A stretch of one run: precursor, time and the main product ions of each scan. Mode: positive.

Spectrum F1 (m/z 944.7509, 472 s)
m/z 219.174; intensity 19
m/z 220.178; intensity 5
m/z 346.178; intensity 3
m/z 363.173; intensity 4
m/z 564.339; intensity 4
m/z 565.343; intensity 4
m/z 575.500; intensity 8
m/z 577.514; intensity 5
m/z 601.511; intensity 7
m/z 617.513; intensity 7
m/z 627.458; intensity 6
m/z 629.480; intensity 6
m/z 631.493; intensity 6
m/z 633.501; intensity 3
m/z 643.457; intensity 3
m/z 645.468; intensity 7
m/z 689.396; intensity 3
m/z 744.455; intensity 3
m/z 771.623; intensity 3
m/z 783.510; intensity 3
m/z 800.531; intensity 12
m/z 827.544; intensity 3
m/z 891.707; intensity 13
m/z 909.711; intensity 26
m/z 909.757; intensity 3
m/z 927.723; intensity 13
m/z 927.753; intensity 6
m/z 944.747; intensity 100

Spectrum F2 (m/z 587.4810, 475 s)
m/z 219.139; intensity 4
m/z 313.275; intensity 35
m/z 314.275; intensity 41
m/z 367.334; intensity 5
m/z 369.351; intensity 52
m/z 370.351; intensity 10
m/z 551.505; intensity 3
m/z 552.504; intensity 100
m/z 570.431; intensity 4
m/z 570.507; intensity 3
m/z 587.479; intensity 56

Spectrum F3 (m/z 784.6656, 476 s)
m/z 184.073; intensity 9
m/z 264.268; intensity 25
m/z 282.280; intensity 3
m/z 369.352; intensity 8
m/z 451.302; intensity 4
m/z 586.588; intensity 15
m/z 604.599; intensity 48
m/z 622.609; intensity 7
m/z 643.594; intensity 11
m/z 766.651; intensity 100
m/z 784.657; intensity 49

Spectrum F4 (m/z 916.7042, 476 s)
m/z 184.072; intensity 3
m/z 275.201; intensity 1
m/z 289.182; intensity 1
m/z 307.191; intensity 2
m/z 313.275; intensity 1
m/z 369.350; intensity 1
m/z 549.485; intensity 2
m/z 573.496; intensity 1
m/z 575.495; intensity 9
m/z 577.511; intensity 2
m/z 589.481; intensity 1
m/z 599.412; intensity 2
m/z 601.447; intensity 3
m/z 617.441; intensity 1
m/z 619.453; intensity 2
m/z 625.441; intensity 4
m/z 643.454; intensity 5
m/z 645.458; intensity 1
m/z 745.595; intensity 2
m/z 801.674; intensity 1
m/z 815.659; intensity 1
m/z 815.699; intensity 3
m/z 863.673; intensity 2
m/z 863.729; intensity 1
m/z 881.679; intensity 10
m/z 899.694; intensity 14
m/z 913.727; intensity 1
m/z 916.703; intensity 100

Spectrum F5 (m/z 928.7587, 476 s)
m/z 277.215; intensity 5
m/z 599.503; intensity 12
m/z 611.467; intensity 21
m/z 613.484; intensity 3
m/z 615.498; intensity 22
m/z 619.471; intensity 5
m/z 779.599; intensity 3
m/z 875.706; intensity 54
m/z 893.719; intensity 94
m/z 911.723; intensity 6
m/z 928.749; intensity 100

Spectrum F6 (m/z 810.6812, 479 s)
m/z 184.073; intensity 33
m/z 262.253; intensity 5
m/z 264.268; intensity 12
m/z 369.351; intensity 6
m/z 600.605; intensity 3
m/z 612.600; intensity 12
m/z 630.616; intensity 42
m/z 648.613; intensity 5
m/z 648.637; intensity 5
m/z 669.607; intensity 10
m/z 728.571; intensity 4
m/z 792.669; intensity 100
m/z 810.673; intensity 78

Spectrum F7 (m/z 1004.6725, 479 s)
m/z 149.021; intensity 7
m/z 313.277; intensity 5
m/z 339.289; intensity 8
m/z 369.352; intensity 11
m/z 391.280; intensity 4
m/z 391.295; intensity 4
m/z 550.327; intensity 21
m/z 577.511; intensity 22
m/z 577.523; intensity 4
m/z 578.509; intensity 7
m/z 605.541; intensity 14
m/z 613.561; intensity 11
m/z 614.563; intensity 7
m/z 651.460; intensity 4
m/z 689.507; intensity 10
m/z 768.492; intensity 42
m/z 881.648; intensity 11
m/z 919.735; intensity 7
m/z 933.733; intensity 14
m/z 951.725; intensity 65
m/z 951.758; intensity 46
m/z 969.732; intensity 30
m/z 969.761; intensity 9
m/z 969.791; intensity 17
m/z 986.656; intensity 9
m/z 986.671; intensity 12
m/z 987.784; intensity 10
m/z 1004.679; intensity 100

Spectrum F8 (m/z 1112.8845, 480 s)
m/z 301.216; intensity 5
m/z 319.227; intensity 5
m/z 367.339; intensity 3
m/z 369.351; intensity 100
m/z 537.430; intensity 5
m/z 587.480; intensity 5
m/z 669.558; intensity 29
m/z 687.568; intensity 27
m/z 722.603; intensity 92
m/z 1112.883; intensity 16

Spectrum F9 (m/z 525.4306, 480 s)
m/z 127.129; intensity 13
m/z 184.073; intensity 15
m/z 369.346; intensity 100

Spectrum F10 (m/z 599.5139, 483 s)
m/z 59.062; intensity 20
m/z 59.077; intensity 3
m/z 59.932; intensity 1
m/z 231.102; intensity 11
m/z 369.338; intensity 2
m/z 369.360; intensity 2
m/z 564.499; intensity 4
m/z 599.513; intensity 100

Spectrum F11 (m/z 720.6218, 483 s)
m/z 317.211; intensity 23
m/z 369.351; intensity 100
m/z 685.552; intensity 35
m/z 703.561; intensity 10

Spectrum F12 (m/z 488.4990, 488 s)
m/z 89.062; intensity 16
m/z 107.071; intensity 61
m/z 275.266; intensity 11
m/z 289.271; intensity 23
m/z 289.291; intensity 6
m/z 417.214; intensity 5
m/z 418.824; intensity 5
m/z 428.328; intensity 20
m/z 453.293; intensity 5
m/z 471.479; intensity 43
m/z 488.500; intensity 100

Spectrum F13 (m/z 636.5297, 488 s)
m/z 97.099; intensity 1
m/z 109.100; intensity 1
m/z 119.086; intensity 1
m/z 135.115; intensity 2
m/z 147.118; intensity 2
m/z 149.135; intensity 1
m/z 161.129; intensity 2
m/z 165.168; intensity 1
m/z 175.148; intensity 1
m/z 201.163; intensity 1
m/z 208.130; intensity 1
m/z 243.208; intensity 1
m/z 264.268; intensity 4
m/z 268.196; intensity 1
m/z 282.280; intensity 2
m/z 368.198; intensity 2
m/z 369.351; intensity 13
m/z 576.468; intensity 2
m/z 600.570; intensity 4
m/z 600.627; intensity 1
m/z 618.610; intensity 10
m/z 634.481; intensity 3
m/z 636.529; intensity 100

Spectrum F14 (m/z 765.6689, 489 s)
m/z 59.064; intensity 9
m/z 369.353; intensity 8
m/z 370.353; intensity 8
m/z 371.360; intensity 5
m/z 396.371; intensity 5
m/z 397.387; intensity 11
m/z 398.382; intensity 11
m/z 465.325; intensity 6
m/z 465.351; intensity 4
m/z 465.373; intensity 4
m/z 466.326; intensity 12
m/z 466.365; intensity 16
m/z 467.370; intensity 41
m/z 468.377; intensity 67
m/z 491.376; intensity 59
m/z 492.376; intensity 100
m/z 493.388; intensity 5
m/z 494.389; intensity 16
m/z 575.499; intensity 19
m/z 576.508; intensity 93
m/z 577.519; intensity 12
m/z 578.520; intensity 25
m/z 580.536; intensity 29
m/z 603.528; intensity 6
m/z 604.533; intensity 36
m/z 730.598; intensity 17
m/z 748.617; intensity 12

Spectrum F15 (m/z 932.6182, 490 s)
m/z 199.075; intensity 4
m/z 219.173; intensity 13
m/z 230.251; intensity 6
m/z 255.144; intensity 7
m/z 261.235; intensity 3
m/z 311.200; intensity 8
m/z 369.340; intensity 4
m/z 577.510; intensity 5
m/z 595.480; intensity 10
m/z 601.512; intensity 4
m/z 613.482; intensity 10
m/z 614.491; intensity 4
m/z 616.510; intensity 5
m/z 619.496; intensity 8
m/z 629.475; intensity 5
m/z 633.380; intensity 5
m/z 652.449; intensity 3
m/z 676.448; intensity 3
m/z 820.496; intensity 7
m/z 845.663; intensity 4
m/z 851.713; intensity 6
m/z 876.548; intensity 23
m/z 879.744; intensity 100
m/z 897.712; intensity 7
m/z 897.739; intensity 39
m/z 897.800; intensity 4
m/z 915.692; intensity 6
m/z 932.626; intensity 10

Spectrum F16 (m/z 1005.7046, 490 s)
m/z 199.079; intensity 1
m/z 219.173; intensity 9
m/z 255.137; intensity 7
m/z 311.199; intensity 12
m/z 367.271; intensity 1
m/z 423.325; intensity 2
m/z 475.396; intensity 1
m/z 578.514; intensity 1
m/z 579.522; intensity 1
m/z 609.514; intensity 1
m/z 614.310; intensity 1
m/z 614.484; intensity 1
m/z 708.362; intensity 2
m/z 727.574; intensity 1
m/z 764.420; intensity 2
m/z 764.452; intensity 1
m/z 820.487; intensity 7
m/z 876.552; intensity 12
m/z 876.625; intensity 1
m/z 918.683; intensity 1
m/z 932.607; intensity 20
m/z 952.713; intensity 1
m/z 952.761; intensity 3
m/z 952.814; intensity 1
m/z 970.752; intensity 1
m/z 988.678; intensity 5
m/z 988.719; intensity 2
m/z 1005.707; intensity 100

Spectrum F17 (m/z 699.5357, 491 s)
m/z 121.103; intensity 4
m/z 133.103; intensity 4
m/z 135.117; intensity 7
m/z 207.211; intensity 3
m/z 233.224; intensity 5
m/z 263.232; intensity 5
m/z 279.233; intensity 8
m/z 330.207; intensity 3
m/z 331.189; intensity 29
m/z 367.334; intensity 47
m/z 368.340; intensity 46
m/z 369.351; intensity 100
m/z 370.353; intensity 80
m/z 371.361; intensity 7
m/z 372.364; intensity 3
m/z 383.331; intensity 5
m/z 383.367; intensity 9
m/z 384.333; intensity 8
m/z 385.352; intensity 6
m/z 386.345; intensity 4
m/z 426.331; intensity 4
m/z 566.523; intensity 7
m/z 646.555; intensity 21
m/z 646.576; intensity 8
m/z 664.571; intensity 39
m/z 681.541; intensity 4
m/z 682.474; intensity 4
m/z 682.549; intensity 10

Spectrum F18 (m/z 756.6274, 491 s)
m/z 369.348; intensity 21
m/z 370.355; intensity 8
m/z 371.356; intensity 3
m/z 397.295; intensity 4
m/z 423.313; intensity 5
m/z 439.349; intensity 3
m/z 577.517; intensity 100
m/z 721.558; intensity 5
m/z 721.608; intensity 7
m/z 739.512; intensity 4

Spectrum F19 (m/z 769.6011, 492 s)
m/z 161.131; intensity 1
m/z 184.072; intensity 1
m/z 243.209; intensity 1
m/z 315.200; intensity 1
m/z 333.206; intensity 3
m/z 334.210; intensity 2
m/z 367.335; intensity 1
m/z 369.348; intensity 12
m/z 370.356; intensity 14
m/z 384.376; intensity 1
m/z 397.384; intensity 1
m/z 398.386; intensity 1
m/z 399.381; intensity 1
m/z 401.232; intensity 1
m/z 513.343; intensity 1
m/z 580.526; intensity 1
m/z 603.533; intensity 1
m/z 684.551; intensity 1
m/z 702.552; intensity 14
m/z 702.594; intensity 1
m/z 709.559; intensity 3
m/z 720.571; intensity 3
m/z 734.530; intensity 1
m/z 734.613; intensity 1
m/z 737.601; intensity 1
m/z 751.597; intensity 1
m/z 767.130; intensity 1
m/z 769.591; intensity 100

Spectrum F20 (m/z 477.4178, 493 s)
m/z 107.049; intensity 35
m/z 108.051; intensity 12
m/z 150.063; intensity 14
m/z 167.071; intensity 5
m/z 364.179; intensity 14
m/z 421.357; intensity 100
m/z 427.334; intensity 8

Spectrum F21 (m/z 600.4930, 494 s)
m/z 313.268; intensity 4
m/z 327.288; intensity 10
m/z 369.354; intensity 100
m/z 383.312; intensity 9
m/z 415.259; intensity 4
m/z 523.088; intensity 5
m/z 565.511; intensity 35
m/z 565.531; intensity 18
m/z 565.569; intensity 7
m/z 583.443; intensity 4
m/z 600.498; intensity 42

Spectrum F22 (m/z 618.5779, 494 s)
m/z 88.075; intensity 10
m/z 88.113; intensity 100
m/z 264.272; intensity 3
m/z 369.353; intensity 21
m/z 391.299; intensity 12
m/z 618.583; intensity 20

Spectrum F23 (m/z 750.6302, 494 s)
m/z 88.114; intensity 3
m/z 135.117; intensity 5
m/z 175.146; intensity 4
m/z 243.210; intensity 5
m/z 301.217; intensity 5
m/z 315.199; intensity 3
m/z 369.351; intensity 46
m/z 370.357; intensity 3
m/z 371.342; intensity 4
m/z 383.370; intensity 25
m/z 395.369; intensity 7
m/z 397.384; intensity 100
m/z 451.340; intensity 10
m/z 477.357; intensity 20
m/z 565.449; intensity 5
m/z 577.520; intensity 14
m/z 577.543; intensity 3
m/z 603.537; intensity 7
m/z 669.568; intensity 4
m/z 697.582; intensity 13
m/z 697.603; intensity 6
m/z 715.569; intensity 6
m/z 715.598; intensity 15
m/z 733.572; intensity 16
m/z 750.633; intensity 75

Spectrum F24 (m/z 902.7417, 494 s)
m/z 184.074; intensity 8
m/z 573.486; intensity 8
m/z 575.504; intensity 3
m/z 587.471; intensity 4
m/z 589.481; intensity 5
m/z 591.493; intensity 3
m/z 611.456; intensity 5
m/z 613.480; intensity 8
m/z 629.478; intensity 4
m/z 631.491; intensity 2
m/z 743.581; intensity 7
m/z 767.608; intensity 3
m/z 815.700; intensity 65
m/z 849.677; intensity 4
m/z 849.705; intensity 3
m/z 867.706; intensity 20
m/z 885.719; intensity 6
m/z 902.737; intensity 100

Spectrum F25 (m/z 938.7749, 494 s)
m/z 149.023; intensity 14
m/z 149.059; intensity 3
m/z 167.034; intensity 4
m/z 167.068; intensity 3
m/z 261.150; intensity 4
m/z 279.160; intensity 9
m/z 391.284; intensity 100
m/z 408.309; intensity 4
m/z 419.353; intensity 22
m/z 475.415; intensity 43
m/z 531.476; intensity 7
m/z 548.504; intensity 50

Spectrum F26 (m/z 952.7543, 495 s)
m/z 277.218; intensity 1
m/z 307.200; intensity 2
m/z 501.354; intensity 1
m/z 537.387; intensity 1
m/z 575.502; intensity 34
m/z 601.507; intensity 1
m/z 613.467; intensity 1
m/z 615.502; intensity 3
m/z 619.473; intensity 1
m/z 635.505; intensity 1
m/z 637.476; intensity 4
m/z 643.461; intensity 1
m/z 660.473; intensity 1
m/z 661.478; intensity 7
m/z 725.526; intensity 1
m/z 793.600; intensity 2
m/z 807.647; intensity 2
m/z 819.667; intensity 1
m/z 899.708; intensity 29
m/z 917.720; intensity 22
m/z 934.733; intensity 3
m/z 935.707; intensity 3
m/z 935.740; intensity 2
m/z 952.750; intensity 100

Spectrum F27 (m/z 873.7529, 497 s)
m/z 184.073; intensity 13
m/z 815.698; intensity 100
m/z 873.744; intensity 20

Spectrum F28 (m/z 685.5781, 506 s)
m/z 147.116; intensity 3
m/z 299.200; intensity 3
m/z 317.210; intensity 28
m/z 367.342; intensity 5
m/z 369.350; intensity 100
m/z 535.414; intensity 8
m/z 667.642; intensity 5

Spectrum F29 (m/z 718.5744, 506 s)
m/z 161.097; intensity 4
m/z 161.132; intensity 4
m/z 217.160; intensity 4
m/z 243.212; intensity 3
m/z 297.187; intensity 4
m/z 315.194; intensity 9
m/z 333.206; intensity 35
m/z 367.331; intensity 4
m/z 369.351; intensity 100
m/z 370.357; intensity 3
m/z 529.462; intensity 11
m/z 700.554; intensity 3
m/z 701.545; intensity 40
m/z 718.570; intensity 75

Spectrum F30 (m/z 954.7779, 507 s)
m/z 307.205; intensity 2
m/z 339.288; intensity 2
m/z 555.402; intensity 2
m/z 575.501; intensity 3
m/z 577.518; intensity 48
m/z 589.483; intensity 2
m/z 601.514; intensity 2
m/z 603.533; intensity 8
m/z 615.495; intensity 1
m/z 619.463; intensity 2
m/z 625.511; intensity 2
m/z 637.477; intensity 4
m/z 645.488; intensity 1
m/z 663.500; intensity 8
m/z 809.658; intensity 2
m/z 821.682; intensity 2
m/z 901.724; intensity 42
m/z 919.730; intensity 27
m/z 937.741; intensity 4
m/z 954.769; intensity 100

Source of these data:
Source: Rattus norvegicus
Feeding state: Fed
Treatment: caloric restriction 40%
Genotype: high capacity runner
Time: 52 weeks of diet
Method: reversed phase LC-QTOF
Material: plasma
Data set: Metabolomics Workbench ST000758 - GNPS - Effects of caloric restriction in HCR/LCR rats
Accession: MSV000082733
